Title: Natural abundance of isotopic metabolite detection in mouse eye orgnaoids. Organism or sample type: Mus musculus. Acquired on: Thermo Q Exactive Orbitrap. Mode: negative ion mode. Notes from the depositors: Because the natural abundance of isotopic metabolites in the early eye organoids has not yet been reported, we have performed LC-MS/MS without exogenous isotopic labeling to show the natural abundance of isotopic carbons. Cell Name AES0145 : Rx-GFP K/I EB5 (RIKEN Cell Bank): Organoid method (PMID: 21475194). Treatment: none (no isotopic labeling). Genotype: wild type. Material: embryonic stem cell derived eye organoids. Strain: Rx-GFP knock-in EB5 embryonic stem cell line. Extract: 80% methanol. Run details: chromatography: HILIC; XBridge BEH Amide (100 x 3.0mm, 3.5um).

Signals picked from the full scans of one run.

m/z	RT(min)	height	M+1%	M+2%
498.9154	3.21	2.3e5	-	-
130.0509	3.21	2.0e5	-	-
259.2275	3.21	2.0e5	-	-
101.0026	3.21	2.0e5	-	-
220.9444	3.21	1.8e5	-	-
112.9721	3.21	1.8e5	-	-
401.1608	3.21	1.5e5	-	-
112.9988	3.21	1.2e5	-	-
297.2071	3.21	1.2e5	-	-
241.1445	3.21	1.2e5	-	-
271.1914	3.21	1.2e5	-	-
196.0728	3.21	1.1e5	-	-
150.0867	3.21	1.1e5	-	-
90.0476	3.21	1.1e5	-	-
177.1250	3.21	1.0e5	-	-
206.1007	3.21	9.3e4	-	-
239.0768	3.23	8.5e5	13	-
428.1717	3.23	8.2e5	25	-
302.2336	3.23	7.4e5	-	-
691.3549	3.23	6.9e5	-	-
210.9626	3.23	6.2e5	-	-
170.9442	3.23	6.1e5	-	-
346.1774	3.23	4.3e5	-	-
74.0249	3.23	4.3e5	-	-
319.2489	3.23	3.9e5	-	-
217.1652	3.23	3.6e5	-	-
475.1966	3.23	3.6e5	-	-
112.9909	3.23	3.6e5	-	-
220.0800	3.23	3.4e5	-	-
112.9528	3.23	3.3e5	-	-
285.1705	3.23	2.9e5	-	-
102.0566	3.23	2.9e5	-	-
131.0712	3.23	2.5e5	-	-
164.0717	3.23	2.5e5	-	-
158.0823	3.23	2.2e5	-	-
138.0673	3.23	2.1e5	-	-
223.0973	3.23	1.9e5	-	-
112.8583	3.23	1.9e5	-	-
136.0502	3.23	1.7e5	-	-
172.9412	3.23	1.7e5	-	-
